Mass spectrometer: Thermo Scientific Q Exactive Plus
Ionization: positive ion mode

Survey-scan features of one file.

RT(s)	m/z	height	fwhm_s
665	585.5719	2.3e6	4
665	557.8491	2.2e6	4
665	513.6375	2.1e6	5
665	585.1704	1.8e6	4
665	585.7727	1.4e6	4
665	571.7501	1.2e6	4
665	575.1556	1.1e6	3
665	581.9662	1.1e6	4
665	582.1667	1.0e6	3
665	571.9509	9.5e5	3
665	568.3445	9.4e5	4
665	553.8438	9.4e5	4
665	575.3561	8.9e5	3
665	581.7647	8.6e5	4
665	578.5607	8.5e5	4
665	571.5486	8.4e5	4
665	568.5453	8.1e5	3
665	244.1907	8.0e5	4
665	568.1433	7.2e5	3
665	574.9545	6.9e5	4
665	568.7460	6.6e5	3
665	226.1801	6.1e5	4
665	502.2858	6.0e5	4
665	572.1516	5.9e5	3
665	467.2539	5.9e5	3
665	507.9620	5.9e5	5
665	549.3372	5.8e5	6
665	496.6109	5.5e5	4
665	545.0793	5.4e5	4
665	738.1222	4.9e5	3
665	540.8223	4.9e5	3
665	582.3672	4.9e5	3
665	541.0729	4.8e5	4
665	575.5568	4.7e5	4
665	553.5920	4.7e5	4
666	558.1000	1.7e6	4
666	761.4389	1.2e6	4
666	570.5568	1.2e6	4
666	570.7574	1.0e6	3
666	584.1613	9.9e5	3
666	570.3566	8.9e5	4
666	539.3292	7.5e5	6
666	578.7616	7.0e5	5
666	578.3597	6.8e5	4
666	526.9882	6.6e5	3
666	724.4027	6.2e5	5
666	431.2761	5.8e5	4
666	337.2522	5.8e5	3
666	570.9592	5.0e5	4
666	549.5870	4.7e5	4
666	553.3292	4.3e5	5
667	839.5629	3.4e6	4
667	594.1766	3.4e6	3
667	594.3768	3.2e6	3
667	593.9758	2.7e6	3
667	424.3052	2.3e6	4
667	568.8555	2.2e6	4
667	569.1064	2.1e6	4
667	590.9721	1.7e6	3
667	594.5778	1.5e6	3
667	579.3620	1.4e6	4
667	834.6077	1.4e6	2
667	590.7713	1.4e6	3
667	580.7558	1.3e6	3
667	579.1615	1.3e6	4
667	583.9607	1.2e6	3
667	468.3312	1.1e6	4
667	590.5705	1.1e6	3
667	469.6112	1.1e6	4
667	587.3656	1.1e6	3
667	371.2578	1.0e6	4
667	580.5552	9.3e5	4
667	579.5628	9.3e5	4
667	695.3999	8.8e5	4
667	539.5814	8.4e5	4
667	577.3504	8.3e5	3
667	587.5665	8.1e5	3
667	577.1490	7.9e5	3
667	560.3418	7.5e5	5
667	587.1654	7.3e5	3
667	583.7595	7.3e5	3
667	580.3550	6.9e5	3
667	389.2682	6.7e5	6
667	452.3365	6.6e5	4
667	564.8498	6.5e5	4
667	564.5990	6.4e5	4
667	556.0862	5.4e5	3
667	579.7635	5.4e5	3
667	580.9565	5.3e5	3
667	577.5514	5.2e5	2
667	463.9359	5.0e5	3
667	575.9574	4.5e5	5
667	565.7416	4.5e5	4
667	560.5934	4.4e5	3
667	568.9469	4.3e5	6
668	528.3125	2.8e6	4
668	602.9816	2.3e6	3
668	603.1823	2.0e6	3
668	290.2687	1.8e6	3
668	602.7809	1.7e6	3
668	603.3829	1.2e6	3
668	587.9665	9.8e5	4
668	588.3683	8.4e5	4
668	783.4518	8.3e5	5
668	586.1553	8.2e5	2
668	599.5762	8.2e5	4
668	522.6372	8.0e5	4
668	599.7773	7.7e5	3
668	589.1589	7.6e5	3
668	516.9606	7.6e5	4
668	585.9545	7.1e5	3
668	589.3598	6.9e5	4
668	596.1710	6.8e5	3
668	550.5877	6.6e5	3
668	550.3370	6.4e5	4
668	592.7656	6.3e5	2
668	596.3717	5.9e5	2
668	569.6076	5.9e5	3
668	556.3384	5.6e5	6
668	599.9781	5.5e5	3
668	599.3751	5.5e5	5
668	592.5646	5.5e5	4
668	603.5841	5.4e5	3
668	592.9662	5.3e5	3
668	511.6208	4.6e5	4
669	588.1674	9.5e5	4
669	541.6636	5.6e5	3
669	580.6145	4.7e5	4
669	611.7869	1.6e6	3
669	580.1131	1.5e6	4
669	611.9876	1.2e6	3
669	579.8621	1.2e6	4
669	611.5862	1.1e6	3
669	484.2866	9.9e5	5
669	612.1885	8.1e5	3
669	489.2669	8.0e5	4
669	608.3820	7.0e5	4
669	608.5823	6.1e5	3
669	598.1656	6.1e5	3
669	594.9609	6.0e5	3
669	604.9765	5.5e5	3
669	596.7722	5.5e5	5
669	561.5948	5.4e5	4
669	561.3440	5.2e5	6
669	598.3657	5.1e5	3
669	601.5710	5.0e5	3
669	575.8562	4.5e5	4
669	597.9643	4.4e5	3
669	575.6060	4.4e5	4
669	472.9359	4.4e5	6
669	601.3704	4.4e5	3
670	272.1280	2.7e6	4
670	542.9882	2.6e6	3
670	620.5925	1.4e6	4
670	620.7929	1.4e6	3
670	531.6366	9.0e5	4
670	620.9937	8.9e5	3
670	620.3916	8.7e5	4
670	537.3126	8.5e5	4
670	617.1870	8.2e5	2
670	118.0650	7.5e5	8
670	596.9726	6.6e5	5
670	597.1738	6.2e5	5
670	525.9615	6.1e5	3
670	617.3879	5.9e5	3
670	605.5771	5.7e5	4
670	606.9707	5.1e5	4
670	610.3764	4.8e5	3
670	333.2633	4.6e5	3
670	616.9860	4.6e5	3
670	805.4654	4.6e5	5
670	603.7657	4.4e5	4
670	591.6210	4.3e5	3
671	591.1197	1.5e6	4
671	590.8689	1.2e6	3
671	605.9788	6.7e5	3
671	605.7778	6.4e5	3
671	629.7996	6.0e5	3
671	527.5037	5.7e5	2
671	360.2167	4.9e5	4
671	586.8637	4.9e5	4
671	572.3519	4.7e5	7
671	491.1544	4.3e5	4
672	557.6640	2.4e6	4
672	602.1262	1.2e6	4
672	629.3976	1.1e6	4
672	629.5983	1.0e6	3
672	498.9621	1.0e6	4
672	407.2790	7.4e5	3
672	629.1968	6.7e5	4
672	614.5831	6.1e5	4
672	615.7763	5.5e5	3
672	614.7842	5.0e5	4
672	527.6712	5.0e5	3
672	487.6112	4.7e5	4
673	506.2778	4.1e6	4
673	453.2303	1.8e6	4
673	601.8756	1.0e6	4
673	638.4038	1.0e6	3
673	638.2030	9.6e5	3
673	551.9879	8.3e5	4
673	540.6369	8.0e5	4
673	546.3120	7.9e5	4
673	511.2821	7.5e5	6
673	534.8413	6.2e5	3
673	638.0018	5.8e5	3
673	350.2325	5.8e5	4
673	623.3886	5.4e5	4
673	471.2409	5.3e5	3
673	623.1881	5.2e5	3
673	631.3923	5.1e5	3
673	583.3557	4.6e5	6
673	597.8695	4.6e5	3
673	613.1328	1.2e6	3
673	542.3465	9.2e5	3
673	612.8817	9.0e5	3
673	542.1788	9.0e5	3
673	647.0080	7.2e5	3
673	647.2088	5.9e5	3
673	542.0119	5.5e5	3
674	572.3386	2.1e6	3
674	513.6373	1.1e6	5
674	549.5163	9.5e5	3
674	549.6838	9.5e5	3
674	566.6638	7.5e5	4
674	560.9875	7.2e5	4
674	468.2124	5.6e5	3
674	555.6471	5.4e5	4
674	632.3943	4.8e5	4
674	502.2863	4.6e5	4
674	632.1934	4.6e5	4
675	401.2307	1.4e6	6
675	469.3519	1.2e6	3
675	556.8546	1.1e6	3
675	557.0218	1.1e6	3
675	624.1392	1.0e6	3
675	303.1702	8.7e5	9
675	623.8885	8.2e5	3
675	556.6879	6.3e5	2
675	605.6210	4.7e5	3
675	640.9988	4.4e5	3
676	442.3371	2.8e6	10
676	587.0145	2.0e6	4
676	564.1922	1.2e6	3
676	528.3125	1.1e6	4
676	635.1459	9.0e5	3
676	634.8951	7.8e5	3
676	564.0249	6.3e5	2
676	575.6635	6.2e5	4
676	569.9880	6.1e5	3
676	581.3390	6.1e5	4
676	533.2924	6.0e5	4
676	516.9620	5.1e5	4
676	649.8044	4.7e5	3
676	503.6220	4.5e5	5
677	578.8677	1.1e6	3
677	571.5301	1.0e6	3
677	571.6975	8.8e5	3
677	646.1523	8.4e5	3
677	646.4030	7.7e5	3
677	645.9015	5.6e5	3
677	562.3235	4.9e5	5
677	616.6275	4.8e5	3
677	389.2684	2.3e6	3
677	601.6897	2.0e6	4
677	542.9878	1.2e6	4
677	425.3105	1.0e6	10
677	596.0145	6.8e5	3
677	314.2688	6.5e5	3
677	590.3386	6.3e5	3
677	657.1588	6.3e5	3
677	584.6632	6.2e5	3
677	578.7003	5.9e5	3
677	531.6376	5.2e5	3
677	537.3128	5.2e5	3
677	407.2790	5.0e5	3
677	518.2975	4.9e5	4
678	616.3648	1.9e6	4
678	586.3728	9.0e5	3
678	586.2054	8.6e5	3
678	555.3077	8.4e5	6
678	610.6892	6.9e5	4
678	605.0137	6.2e5	4
678	529.3342	5.8e5	3
678	593.3749	5.8e5	2
678	599.6731	5.4e5	3
678	259.0965	4.9e5	4
678	529.1333	4.5e5	3
679	373.2735	2.8e6	4
679	355.2629	1.2e6	4
679	557.6635	1.2e6	4
679	348.2743	9.5e5	4
679	601.0480	9.0e5	2
679	608.2184	8.6e5	3
679	426.3216	8.2e5	4
679	600.8807	8.0e5	3
679	608.3856	8.0e5	3
679	538.1389	7.3e5	3
679	538.3395	7.0e5	3
679	551.9880	5.8e5	4
679	532.9725	5.6e5	5
679	668.1654	5.2e5	3
679	600.7140	5.0e5	2
679	546.6467	5.0e5	3
679	592.0085	4.4e5	9
680	631.0403	1.8e6	3
680	546.9442	7.6e5	3
680	625.3649	7.1e5	3
680	546.7435	6.3e5	3
680	619.6895	6.3e5	3
680	614.0141	5.9e5	3
680	456.3164	5.3e5	10
680	573.0074	5.3e5	5
681	645.7155	1.8e6	4
681	623.0608	8.5e5	3
681	555.9499	6.5e5	4
681	555.7497	6.1e5	3
681	640.0403	5.7e5	5
681	630.2312	5.6e5	3
681	634.3643	5.6e5	4
681	566.6640	5.6e5	4
681	547.6479	5.5e5	6
681	403.1021	5.3e5	4
681	630.3990	4.9e5	3
681	564.7552	5.9e5	3
681	564.5547	5.7e5	3
681	628.6894	4.6e5	4
681	581.3388	4.5e5	4
681	621.3608	4.4e5	4
682	660.3906	1.4e6	3
682	368.2641	1.0e6	9
682	573.3607	7.5e5	6
682	599.3340	6.1e5	5
682	582.1652	5.8e5	3
682	573.5605	5.8e5	3
682	395.2903	5.5e5	5
682	654.7157	5.4e5	3
682	582.3661	4.8e5	4
682	351.2376	4.7e5	9
682	581.9650	4.6e5	4
682	562.6579	4.6e5	5
683	675.0664	1.4e6	3
683	590.9705	7.5e5	3
683	576.9988	6.1e5	5
683	591.1712	6.1e5	3
683	580.6563	4.8e5	5
684	274.1437	2.0e6	3
684	689.7420	1.6e6	3
684	608.5808	7.6e5	2
684	599.7759	5.8e5	3
685	469.1103	2.7e6	4
685	704.4171	1.2e6	3
685	665.0510	5.6e5	8
685	617.3872	5.6e5	4
685	698.7418	4.6e5	3
685	607.3122	1.1e6	4
685	543.8281	1.1e6	6
685	544.0792	1.1e6	6
685	719.0932	1.0e6	3
685	237.0757	1.0e6	4
685	606.3492	5.8e5	5
685	385.0911	5.6e5	4
685	643.3608	5.5e5	7
685	679.7261	4.8e5	6
686	555.0858	1.5e6	3
686	394.2258	1.3e6	5
686	554.8351	1.2e6	3
686	355.2631	9.0e5	3
686	733.7685	6.7e5	2
686	621.0249	5.7e5	8
686	566.5939	5.3e5	6
686	635.7004	5.1e5	8
686	500.0537	5.0e5	3
686	499.8026	5.0e5	3
686	694.4022	4.4e5	6
687	577.0991	1.7e6	6
687	566.0925	1.6e6	3
687	576.8482	1.3e6	6
687	565.8414	1.2e6	6
687	511.0597	6.6e5	3
687	748.4435	6.4e5	3
687	510.8090	6.4e5	3
687	362.2325	6.2e5	4
687	568.5860	5.3e5	6
687	572.8425	5.0e5	5
687	549.0661	4.9e5	6
687	548.8146	4.5e5	5
687	553.0718	4.4e5	6
688	588.1056	1.9e6	6
688	587.8545	1.4e6	6
688	533.0727	9.2e5	4
688	532.8220	8.7e5	4
688	258.1614	8.7e5	5
688	522.0663	7.9e5	4
688	521.8153	7.4e5	4
688	687.3844	6.3e5	4
688	575.3361	5.9e5	6
688	588.6068	5.6e5	5
688	577.6003	5.4e5	6
688	650.3751	5.3e5	6
